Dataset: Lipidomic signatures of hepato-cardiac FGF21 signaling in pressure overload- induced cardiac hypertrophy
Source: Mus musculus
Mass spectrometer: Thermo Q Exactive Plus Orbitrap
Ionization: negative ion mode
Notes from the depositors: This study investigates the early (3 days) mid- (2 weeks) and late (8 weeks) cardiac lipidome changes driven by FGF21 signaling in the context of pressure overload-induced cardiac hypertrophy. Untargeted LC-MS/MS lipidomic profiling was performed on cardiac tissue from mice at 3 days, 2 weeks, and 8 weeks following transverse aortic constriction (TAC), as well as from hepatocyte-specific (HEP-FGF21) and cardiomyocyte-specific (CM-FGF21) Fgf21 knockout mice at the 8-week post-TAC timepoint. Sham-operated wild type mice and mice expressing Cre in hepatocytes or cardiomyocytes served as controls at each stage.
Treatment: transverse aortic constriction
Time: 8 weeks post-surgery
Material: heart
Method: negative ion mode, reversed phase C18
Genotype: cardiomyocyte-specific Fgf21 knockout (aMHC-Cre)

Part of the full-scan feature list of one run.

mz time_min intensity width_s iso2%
165.8362 14.72 2.3e5 5 -
197.8071 14.72 2.2e5 6 -
173.8813 14.72 2.1e5 5 -
181.8562 14.72 2.1e5 10 -
184.8577 14.72 2.0e5 10 -
218.8773 14.72 2.0e5 10 -
212.8451 14.72 1.9e5 7 -
330.8576 14.72 1.9e5 48 -
1056.8017 14.72 1.9e5 5 -
249.8919 14.72 1.8e5 5 -
211.8462 14.72 1.8e5 9 -
195.8100 14.72 1.7e5 7 -
168.8351 14.72 1.6e5 5 -
177.9075 14.72 1.5e5 5 -
338.8581 14.72 1.5e5 7 -
189.8605 14.72 1.4e5 5 -
216.8479 14.72 1.3e5 9 -
234.8196 14.72 1.3e5 8 -
396.1465 14.72 1.2e5 5 -
410.1624 14.72 1.1e5 5 -
247.8988 14.72 1.1e5 5 -
220.8725 14.72 1.0e5 5 -
233.8694 14.72 9.6e4 7 -
213.8464 14.72 8.9e4 11 -
155.8644 14.72 8.4e4 5 -
204.8782 14.74 4.2e5 7 -
179.8560 14.74 3.4e5 8 -
161.9124 14.74 3.4e5 5 -
211.8493 14.74 3.2e5 10 -
208.8483 14.74 2.8e5 10 -
203.8774 14.74 2.5e5 5 -
218.8752 14.74 1.9e5 5 -
172.8291 14.74 1.6e5 5 -
178.8554 14.74 1.6e5 11 -
239.8682 14.74 1.5e5 5 -
236.8686 14.74 1.2e5 5 -
153.8674 14.74 1.2e5 5 -
199.8042 14.74 1.1e5 5 -
237.8674 14.74 1.1e5 5 -
210.8455 14.74 9.9e4 10 -
696.6521 14.74 8.7e4 5 -
610.5616 14.74 8.2e4 6 -
746.6156 14.76 1.2e5 10 -
1419.9361 14.76 6.3e4 4 -
708.6522 14.80 3.9e5 3 -
1469.9504 14.80 1.8e5 8 -
413.0058 14.80 7.7e4 22 -
300.9920 14.80 7.3e4 114 -
212.9973 14.82 6.9e4 26 -
541.0509 14.82 6.5e4 25 -
645.0578 14.83 6.5e4 14 -
747.4801 14.84 2.8e5 6 -
779.5819 14.84 9.2e4 3 -
367.0042 14.84 7.3e4 68 -
627.0293 14.84 6.7e4 160 -
186.9978 14.85 1.4e5 211 -
551.0336 14.85 7.9e4 132 -
230.9880 14.85 7.5e4 13 -
839.6201 14.85 7.5e4 11 -
545.0258 14.86 7.0e4 110 -
859.5887 14.88 2.1e5 14 23
150.8883 14.88 2.0e5 24 -
170.9864 14.88 1.4e5 154 -
673.0518 14.88 6.7e4 49 -
597.0188 14.88 6.3e4 13 -
293.1798 14.90 1.4e5 42 -
843.5936 14.90 9.9e4 13 -
214.9931 14.90 9.9e4 162 -
619.0421 14.90 7.7e4 40 -
205.0086 14.90 7.2e4 84 -
621.0384 14.90 6.2e4 100 -
565.0124 14.90 6.2e4 35 -
232.9296 14.91 6.5e4 8 -
671.0360 14.91 6.2e4 30 -
605.0442 14.91 6.2e4 21 -
427.0413 14.91 6.1e4 11 -
204.8782 14.92 1.3e5 8 -
201.8791 14.92 1.0e5 8 -
691.0423 14.92 6.5e4 58 -
245.8947 14.94 4.0e5 6 -
244.8971 14.94 2.0e5 5 -
198.9035 14.94 1.1e5 5 -
1395.9337 14.94 9.4e4 6 -
212.9974 14.94 8.2e4 14 -
213.8464 14.94 7.4e4 10 -
217.8777 14.94 6.9e4 4 -
235.9305 14.94 6.2e4 7 -
1471.9655 14.95 4.1e5 6 -
338.8582 14.95 7.4e4 9 -
1474.9755 14.95 6.4e4 5 -
1040.8072 14.95 6.4e4 4 -
483.0089 14.97 7.8e4 103 -
591.0284 14.97 6.5e4 20 -
587.0358 14.97 6.3e4 19 -
413.0260 14.98 7.4e4 40 -
289.0117 15.00 7.0e4 24 -
523.0231 15.00 6.6e4 4 -
623.0348 15.00 6.2e4 64 -
729.6164 15.01 3.0e5 11 -
473.2830 15.01 1.7e5 9 -
1027.8678 15.01 6.5e4 19 -
1469.9479 15.02 2.3e5 6 -
725.6423 15.02 2.2e5 9 -
559.0414 15.02 8.7e4 38 -
495.0289 15.02 8.1e4 58 -
245.0042 15.02 7.4e4 18 -
356.9994 15.03 9.0e4 49 -
643.0411 15.03 8.5e4 89 -
629.0259 15.03 8.2e4 6 -
230.9882 15.03 8.0e4 7 -
397.2275 15.03 7.2e4 37 -
481.0131 15.03 6.4e4 39 -
623.0543 15.03 6.3e4 41 -
491.0533 15.03 6.3e4 6 -
557.0256 15.03 6.1e4 17 -
489.0383 15.03 6.0e4 10 -
279.0064 15.04 6.7e4 42 -
285.0006 15.04 6.4e4 24 -
722.6679 15.05 8.1e4 4 -
527.0350 15.07 7.7e4 154 -
641.0452 15.07 7.3e4 129 -
399.0104 15.09 7.7e4 59 -
539.0350 15.09 7.3e4 59 -
257.0050 15.10 7.9e4 33 -
317.0070 15.10 7.7e4 15 -
413.0060 15.10 7.3e4 25 -
513.0192 15.10 6.6e4 105 -
603.0294 15.10 6.5e4 8 -
547.0586 15.10 6.0e4 64 -
431.0163 15.11 7.7e4 54 -
599.0351 15.11 6.8e4 83 -
591.0479 15.11 6.5e4 272 -
180.9907 15.11 6.1e4 37 -
363.0296 15.11 6.0e4 6 -
335.0140 15.12 6.2e4 42 -
577.0322 15.13 7.5e4 75 -
477.0381 15.13 6.2e4 71 -
365.0047 15.13 6.2e4 6 -
655.0610 15.13 6.1e4 44 -
563.0163 15.13 6.0e4 52 -
194.9878 15.15 7.2e4 108 -
597.0559 15.15 6.5e4 29 -
222.9994 15.16 8.7e4 31 -
230.9882 15.16 6.8e4 7 -
335.8569 15.17 7.4e4 10 -
433.0484 15.17 7.3e4 21 -
235.9306 15.17 6.9e4 10 -
675.0477 15.18 6.8e4 50 -
453.0186 15.18 6.7e4 14 -
172.8887 15.18 6.6e4 18 -
839.6195 15.18 6.3e4 10 -
299.1492 15.18 6.0e4 35 -
333.8567 15.20 1.4e5 7 -
373.0109 15.20 1.1e5 63 -
276.9916 15.20 6.5e4 37 -
659.0360 15.20 6.4e4 41 -
199.8503 15.21 1.4e5 9 -
218.8772 15.21 1.2e5 6 -
258.9009 15.21 8.4e4 11 -
195.8100 15.21 7.2e4 6 -
401.0427 15.21 6.1e4 81 -
198.9035 15.22 1.9e5 6 -
197.8514 15.22 7.9e4 6 -
161.8883 15.22 7.1e4 18 -
162.8872 15.22 6.2e4 16 -
158.8919 15.24 2.8e5 11 -
217.8777 15.24 2.1e5 6 -
247.8922 15.24 1.3e5 7 -
197.8071 15.24 1.2e5 6 -
230.9873 15.24 7.7e4 8 -
171.8843 15.25 1.1e5 7 -
164.8880 15.25 8.9e4 14 -
170.8321 15.25 8.6e4 6 -
192.8555 15.25 7.0e4 7 -
583.0399 15.27 8.1e4 293 -
1423.9665 15.28 1.4e5 8 50
293.1798 15.28 1.4e5 38 -
724.4877 15.28 1.1e5 9 -
529.0307 15.28 8.2e4 189 -
399.0270 15.28 6.5e4 28 -
637.0331 15.28 6.3e4 7 -
537.0182 15.28 6.2e4 56 -
521.0442 15.28 6.2e4 19 -
499.0408 15.28 6.0e4 45 -
545.0429 15.28 6.0e4 11 -
497.0247 15.29 8.8e4 282 -
445.0321 15.29 7.7e4 26 -
655.0610 15.29 7.4e4 11 -
284.9970 15.29 6.1e4 55 -
653.0452 15.30 7.0e4 43 -
597.0191 15.30 6.1e4 31 -
1471.9634 15.31 1.2e5 8 -
381.0202 15.31 1.0e5 51 -
567.0285 15.31 9.0e4 52 -
212.9974 15.31 8.9e4 17 -
673.4823 15.31 8.3e4 130 -
230.9882 15.31 7.5e4 16 -
541.0508 15.31 6.4e4 10 -
587.0356 15.31 6.4e4 5 -
331.0227 15.31 6.1e4 10 -
